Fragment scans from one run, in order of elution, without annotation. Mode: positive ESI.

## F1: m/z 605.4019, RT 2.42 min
High, > 50 %: 524.3732 605.4054. Mid, 10–50 %: 496.4215 531.2765 552.3267 600.4611. Low, ≤ 10 %: 301.1458 327.2297 411.1837 415.2523 479.3960 506.3470 506.3656 552.4025 600.3115 600.3811 600.4167.

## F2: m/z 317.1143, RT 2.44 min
High, > 50 %: 256.2632. Mid, 10–50 %: 149.0221 317.1138. Low, ≤ 10 %: 59.0632 163.0751 239.1384 256.2028 292.9789 309.1758 309.2321 309.2539.

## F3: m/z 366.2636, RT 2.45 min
High, > 50 %: 88.1122 342.3753. Mid, 10–50 %: 301.1412. Low, ≤ 10 %: 256.2644 366.2661.

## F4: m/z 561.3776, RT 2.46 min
High, > 50 %: 492.3466 517.3521. Mid, 10–50 %: 341.3071 482.3258 561.3751. Low, ≤ 10 %: 59.0635 433.2748 464.3107.

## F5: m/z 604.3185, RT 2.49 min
High, > 50 %: 501.3766. Mid, 10–50 %: 457.3509 604.3144.

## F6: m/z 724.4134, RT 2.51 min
High, > 50 %: 695.3598 724.4100. Mid, 10–50 %: 88.1129. Low, ≤ 10 %: 659.2906 675.2620.

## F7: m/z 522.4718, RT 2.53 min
High, > 50 %: 239.1493 452.3950 473.3236. Mid, 10–50 %: 435.3661. Low, ≤ 10 %: 88.1117 473.2571 522.4644.

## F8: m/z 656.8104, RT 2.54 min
High, > 50 %: 531.2736 637.3062 639.3112. Mid, 10–50 %: 581.2463 583.2494 640.3154 654.3331. Low, ≤ 10 %: 263.1284 397.2025 452.3983 473.3252 525.1768 527.1869 548.3004 582.2434 638.3051.

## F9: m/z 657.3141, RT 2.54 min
High, > 50 %: 640.3154. Mid, 10–50 %: 581.2435 583.2502 584.2521 637.3073 638.3095 639.3126. Low, ≤ 10 %: 525.1807 527.1857 528.1890 531.2752 582.2489 654.3286.

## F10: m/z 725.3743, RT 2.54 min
High, > 50 %: 640.3168. Mid, 10–50 %: 88.1129 581.2383 583.2431 584.2549 637.3095 638.3062 657.3404 659.2914 660.2936. Low, ≤ 10 %: 89.1162 525.1819 527.1898 528.1896 582.2518 639.3192.

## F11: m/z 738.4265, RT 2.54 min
High, > 50 %: 725.4156 738.4187. Mid, 10–50 %: 102.1280 637.3068 640.3114. Low, ≤ 10 %: 581.2434 584.2550 638.3043 659.2897 660.2942.

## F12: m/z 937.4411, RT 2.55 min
High, > 50 %: 637.3063 659.2886 725.4161 738.4215 937.4445. Mid, 10–50 %: 219.1740 301.1422 581.2418 583.3811 638.3066. Low, ≤ 10 %: 525.1769 584.2497 584.3894 640.3165 654.3373 655.3514.

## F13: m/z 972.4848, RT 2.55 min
High, > 50 %: 637.3058. Mid, 10–50 %: 581.2441 638.3133 654.3334 972.4832. Low, ≤ 10 %: 655.3378 659.2896 937.4447.

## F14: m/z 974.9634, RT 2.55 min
High, > 50 %: 637.3067. Mid, 10–50 %: 581.2437 638.3121 654.3337 659.2872. Low, ≤ 10 %: 660.2925 972.4836 972.9844 974.9613.

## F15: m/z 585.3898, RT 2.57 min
High, > 50 %: 531.2756. Mid, 10–50 %: 119.0863 219.1744 220.1788 585.3924. Low, ≤ 10 %: 133.0653 221.1812 263.1285 307.1216 397.2051 411.1757 413.3257.

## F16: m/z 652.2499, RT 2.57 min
High, > 50 %: 531.2756. Mid, 10–50 %: 219.1750 220.1777 221.1835 585.3965. Low, ≤ 10 %: 263.1289 307.1171 397.2013 411.1882 413.3242 635.3018.

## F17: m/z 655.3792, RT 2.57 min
High, > 50 %: 582.2464 638.3092. Mid, 10–50 %: 525.1808 526.1838 581.2435 637.3069. Low, ≤ 10 %: 337.0246 393.0864 394.0910 470.1220 636.2800 639.3531 639.7672 639.9643 640.1564 640.3458.

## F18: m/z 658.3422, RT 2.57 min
High, > 50 %: 582.2484 638.3115. Mid, 10–50 %: 525.1799 526.1858 581.2441 641.3171. Low, ≤ 10 %: 337.0248 338.0293 393.0883 394.0905 469.1165 470.1216 658.3488.

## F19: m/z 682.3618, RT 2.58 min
High, > 50 %: 582.2501 638.3083 682.3633. Mid, 10–50 %: 525.1795 526.1859 581.2442 585.2530 641.3147. Low, ≤ 10 %: 337.0234 393.0876 469.1242 470.1169 583.2555 584.2541 637.3077 639.3152 640.3176 658.3457 660.2957 661.2974.

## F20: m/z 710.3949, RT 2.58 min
High, > 50 %: 582.2472 638.3120 682.3612 710.3934. Mid, 10–50 %: 74.0982 526.1883 581.2448 637.3076 641.3180. Low, ≤ 10 %: 393.0901 469.1166 525.1760 529.1977 583.2590 584.2562 585.2411 585.2632 639.3082 640.2982 658.3446 660.3005 661.3000.

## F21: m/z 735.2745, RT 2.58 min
High, > 50 %: 582.2463 682.3649 710.3937 735.2755. Mid, 10–50 %: 526.1898 581.2330 637.3065 638.3093 641.3237. Low, ≤ 10 %: 393.0852 469.1160 470.1230 525.1804 581.2671 584.2590 585.2573 655.3418 658.3614 658.5343 659.2779 660.2942 661.2990.

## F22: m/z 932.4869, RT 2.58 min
High, > 50 %: 637.3066 654.3336. Mid, 10–50 %: 581.2406 582.2432 682.3574 710.3923 735.2765 932.4858. Low, ≤ 10 %: 279.1609 526.1812 638.3047 641.3167 753.2804.

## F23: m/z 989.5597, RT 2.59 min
High, > 50 %: 637.3067 654.3315. Mid, 10–50 %: 581.2458 659.2860 710.3974 735.2747. Low, ≤ 10 %: 582.2520 638.3111 641.3237 682.3661 753.2838 932.4896 989.5743.

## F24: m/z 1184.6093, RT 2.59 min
High, > 50 %: 531.2744 1184.6022. Mid, 10–50 %: 548.3017 637.3073. Low, ≤ 10 %: 397.2011 654.3314 659.2888.

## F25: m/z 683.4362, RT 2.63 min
High, > 50 %: 640.3175. Mid, 10–50 %: 583.2518 584.2513. Low, ≤ 10 %: 219.1734 527.1859 528.1917 683.4434.

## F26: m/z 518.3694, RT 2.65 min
High, > 50 %: 159.0647 381.2964. Mid, 10–50 %: 193.1614 441.3179. Low, ≤ 10 %: 135.1107 175.1491 265.2528 483.3624 501.3586 518.3689.

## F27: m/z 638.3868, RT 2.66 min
High, > 50 %: 582.2474. Mid, 10–50 %: 525.1827 526.1851 581.2452. Low, ≤ 10 %: 337.0252 338.0288 393.0878 394.0911 469.1190 470.1222.

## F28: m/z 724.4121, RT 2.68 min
High, > 50 %: 724.4120. Mid, 10–50 %: 88.1134 695.3622.

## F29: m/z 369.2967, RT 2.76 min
High, > 50 %: 369.2959. Mid, 10–50 %: 303.2891 320.3156. Low, ≤ 10 %: 59.0635 301.1449 303.1480 309.2054 320.1202 320.2048 320.2344 327.2213 337.2719 345.2289 351.3286.

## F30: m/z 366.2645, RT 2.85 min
High, > 50 %: 88.1126 358.2960. Mid, 10–50 %: 298.2755 301.1417 358.3667. Low, ≤ 10 %: 149.0228 341.0957.

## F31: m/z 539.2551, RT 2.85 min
High, > 50 %: 149.0220 159.0801 539.2565. Mid, 10–50 %: 167.0337 231.0771 301.1426 358.2957 358.3706 391.2901 483.1917. Low, ≤ 10 %: 107.0478 131.0479 131.0840 133.0654 175.0142 253.1216 279.0936 279.1590 298.2749 341.0881 366.2636.

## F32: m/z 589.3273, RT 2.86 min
High, > 50 %: 553.2585 589.3284. Mid, 10–50 %: 59.0628 539.2557. Low, ≤ 10 %: 419.1854.

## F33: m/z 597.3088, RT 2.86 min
High, > 50 %: 553.2578 589.3289 597.3097. Mid, 10–50 %: 59.0627. Low, ≤ 10 %: 539.2576.

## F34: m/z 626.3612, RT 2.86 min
High, > 50 %: 553.2547 589.3302 597.3107 626.3616. Mid, 10–50 %: 88.1123. Low, ≤ 10 %: 539.2615.

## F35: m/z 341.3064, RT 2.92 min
High, > 50 %: 335.1223. Mid, 10–50 %: 59.0635 335.2670 335.2906 341.3086. Low, ≤ 10 %: 60.0635 67.0589 81.0702 123.0431 135.1138 149.0204.

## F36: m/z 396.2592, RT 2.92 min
High, > 50 %: 335.1247 341.0906. Mid, 10–50 %: 182.0708 295.1923 335.1399 335.1778 335.2588 341.1638 341.2438 341.3059 341.3260 341.3716 396.2649. Low, ≤ 10 %: 59.0619 96.0900 118.1225 137.1277 155.1014 167.0811 247.0494 323.2940 335.2457.

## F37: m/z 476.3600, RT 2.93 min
High, > 50 %: 413.2677. Mid, 10–50 %: 247.0540 301.1464 335.1208 335.1361 341.0874 413.3205 413.3697 415.3321 441.3244. Low, ≤ 10 %: 119.0836 133.0879 135.0789 335.1830 341.1161 395.3030 396.2651 396.3532 415.1918 415.2780 415.3084 441.3103.

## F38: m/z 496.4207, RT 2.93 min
High, > 50 %: 413.2659. Mid, 10–50 %: 335.1238 341.1120 396.2313 413.3231 415.2026 415.2759 415.3514 441.3208 476.2287 476.2870 476.3953 496.4177. Low, ≤ 10 %: 133.0929 283.1799 299.2585 331.2154 341.0880 396.2693 413.3763 415.2444 476.3106.

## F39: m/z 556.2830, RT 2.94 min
High, > 50 %: 539.2577. Mid, 10–50 %: 159.0800 184.0749 413.2729 483.1918 493.4113 510.3568 510.4396. Low, ≤ 10 %: 133.0882 175.0153 177.1097 231.0819 283.1792 335.1255 371.2255 373.1033 415.2189 441.3422 476.3453 479.4047 496.4063 496.4279.

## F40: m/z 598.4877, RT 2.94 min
High, > 50 %: 539.2584. Mid, 10–50 %: 159.0794 413.2709 493.4107 510.3530 510.4332 556.2809. Low, ≤ 10 %: 59.0620 175.0147 231.0839 253.1234 283.1756 371.2319 373.0964 413.3230 455.1481 483.1825 483.2033 556.3930 556.4355 556.4645 598.4847.

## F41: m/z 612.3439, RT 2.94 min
High, > 50 %: 539.2582. Mid, 10–50 %: 159.0811 413.2686 483.1833 510.3552 510.4301 556.2560 556.2869 556.4469 598.3079. Low, ≤ 10 %: 231.0787 373.1086 415.2257 415.2698 456.1313 493.4012 496.3200 510.4754 556.4767 598.4083 598.4720 598.4955.

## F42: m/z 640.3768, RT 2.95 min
High, > 50 %: 539.2527 598.3128. Mid, 10–50 %: 159.0804 413.2656 483.1927 493.4160 510.3574 510.4383 556.4440 612.4804 640.3702. Low, ≤ 10 %: 102.1287 253.1325 373.0930 441.3253 496.3245 556.2682 556.2952 556.4141 598.4955 612.3328 612.3519.

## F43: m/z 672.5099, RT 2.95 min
High, > 50 %: 539.2562 672.5085. Mid, 10–50 %: 227.1305 399.2347 467.3712 483.3713 493.4194 510.4407 556.2593 598.3067 637.4608 640.3682 640.3971 640.4523 640.5011 640.5167. Low, ≤ 10 %: 297.2855 381.2278 483.2030 496.4166 556.2821 598.5037.

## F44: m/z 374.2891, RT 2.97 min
High, > 50 %: 284.2957. Mid, 10–50 %: 311.2932 337.2256 353.3394 370.3712 374.2932. Low, ≤ 10 %: 251.1744 284.2592 339.3136 354.2555 354.3147.

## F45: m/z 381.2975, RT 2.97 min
High, > 50 %: 284.2956. Mid, 10–50 %: 102.1277 311.2993 337.2163 354.2458 357.3019 370.3519 370.3728 381.2959. Low, ≤ 10 %: 103.1324 247.2449 265.2603 309.2240 339.2918 353.3333 354.3200 357.2713 363.3236 370.3014 374.2556 374.3013 374.3254.

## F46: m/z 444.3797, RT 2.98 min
High, > 50 %: 59.0628. Mid, 10–50 %: 275.2600 284.2983 311.2966 381.3000 395.2649 412.3173 444.3782. Low, ≤ 10 %: 175.1410 317.2813 337.2148 357.2982 370.3676 370.3836 374.2947 377.3603 381.2273 395.2963 395.3446 412.2780 427.3732.

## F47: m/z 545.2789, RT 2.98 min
High, > 50 %: 435.1712. Mid, 10–50 %: 183.0421 229.0016 444.3796 545.2808. Low, ≤ 10 %: 165.0297 275.2578 284.2957 311.2927 370.3696 379.1102 381.2953 412.3100 478.3381 478.3878.

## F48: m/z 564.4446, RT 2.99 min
High, > 50 %: 435.1697. Mid, 10–50 %: 183.0405 229.0012 309.2780 379.1079 444.3794 545.2808 564.4474. Low, ≤ 10 %: 165.0318 275.2584 284.2932 381.3016 412.3095 478.3923 547.4213.

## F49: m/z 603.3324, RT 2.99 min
High, > 50 %: 309.2790 435.1689. Mid, 10–50 %: 229.0026 379.1079 545.2826 547.4249 564.4427 603.3297. Low, ≤ 10 %: 59.0641 183.0404 275.2564 412.2850 444.3730 444.3911 545.3925 545.4363 564.3669.

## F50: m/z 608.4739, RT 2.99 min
High, > 50 %: 309.2796 435.1703 603.3297. Mid, 10–50 %: 229.0037 545.2741 547.4174 564.4468 591.4445 608.4722. Low, ≤ 10 %: 165.0285 183.0392 308.3047 379.1050 381.2906 381.3141 412.3123 444.3810 478.4042 545.2960 564.3750 603.4200 603.4862.

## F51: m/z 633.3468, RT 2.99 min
High, > 50 %: 309.2790 435.1710 603.3417 608.4746. Mid, 10–50 %: 229.0043 545.2797 564.4506 591.4436. Low, ≤ 10 %: 59.0635 88.1140 183.0393 379.1027 478.3991 545.3935 547.4219 564.3630 564.4830 591.3917 591.4765 603.4415 608.3066 608.3843.

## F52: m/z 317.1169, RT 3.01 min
High, > 50 %: 265.2554 283.2616. Mid, 10–50 %: 133.0996 135.1230 139.1122 149.1352 151.1410 155.0757 171.1353 175.1480 193.1570 201.1111 211.1789 228.1332 228.1959 247.2471 283.1241 283.1503 283.1574 283.1942 283.2144 283.2755.

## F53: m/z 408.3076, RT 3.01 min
High, > 50 %: 383.3318. Mid, 10–50 %: 149.0232 195.1246 225.1483 236.1629 250.1794 301.1413 337.2253 337.2823 383.2420 408.3112. Low, ≤ 10 %: 133.0852 164.1072 167.0366 221.1733 266.1748 283.2180 283.2642 317.1156 337.2056 391.2964 391.3477.

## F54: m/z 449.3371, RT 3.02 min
High, > 50 %: 59.0620 383.3302. Mid, 10–50 %: 149.0216 195.1229 236.1590 250.1821 266.1727 301.1422 317.1164 337.2151 391.3382 408.3121 449.3311. Low, ≤ 10 %: 167.0312 236.1736 247.2500 248.1557 279.1698 283.2215 383.2576 408.3375 408.3674.

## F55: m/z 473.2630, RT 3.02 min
High, > 50 %: 59.0626 383.3257 449.3795 466.4053 473.2628. Mid, 10–50 %: 88.1135 133.0890 195.1245 236.1623 239.1492 250.1723 266.1723 301.1382 337.2166 337.2629 383.2648 383.3497 391.2737 408.3192 449.3376 466.2828 466.3491.

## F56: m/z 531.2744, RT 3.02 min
High, > 50 %: 119.0857 531.2753. Mid, 10–50 %: 133.0643. Low, ≤ 10 %: 235.1486 243.1008 263.1282 307.1175 383.3316 397.2011 411.1808 449.3841 466.4128 473.2622.

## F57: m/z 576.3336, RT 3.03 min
High, > 50 %: 531.2706. Mid, 10–50 %: 569.2332 569.4034. Low, ≤ 10 %: 263.1287 307.1184 397.2037 411.1794.

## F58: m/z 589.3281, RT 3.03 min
High, > 50 %: 59.0626 531.2714 589.3297. Mid, 10–50 %: 569.2341. Low, ≤ 10 %: 263.1250 397.2007 411.1747 449.3745 569.4062 576.3331.

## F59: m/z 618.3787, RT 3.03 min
High, > 50 %: 589.3229. Mid, 10–50 %: 88.1125 531.2762 569.2337. Low, ≤ 10 %: 397.2036 411.1856 569.4094 618.3704.

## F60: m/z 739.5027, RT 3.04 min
High, > 50 %: 531.2721 589.3273 739.4988. Mid, 10–50 %: 569.2385. Low, ≤ 10 %: 219.1779 397.1967 569.4037 576.3279 618.3601 618.3847 618.4631.

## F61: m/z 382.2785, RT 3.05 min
High, > 50 %: 327.2904 345.3005. Mid, 10–50 %: 253.2517. Low, ≤ 10 %: 271.2627 327.0779 362.3262.

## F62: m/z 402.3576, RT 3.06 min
High, > 50 %: 327.2871 402.3584. Mid, 10–50 %: 253.2520 345.3011. Low, ≤ 10 %: 174.1493 269.2481 271.2638 362.3299 367.3251 382.2747 382.3047.

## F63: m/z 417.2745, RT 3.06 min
High, > 50 %: 327.2896 402.3586 417.2745. Mid, 10–50 %: 253.2554 269.2464 345.3021. Low, ≤ 10 %: 59.0613 156.1390 174.1484 271.2612 340.3599 362.3310 381.3026 382.2989 385.3382.

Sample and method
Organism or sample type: Mus musculus
Genotype: wild type
Time: 1 year old
Material: retinal tissue
Project: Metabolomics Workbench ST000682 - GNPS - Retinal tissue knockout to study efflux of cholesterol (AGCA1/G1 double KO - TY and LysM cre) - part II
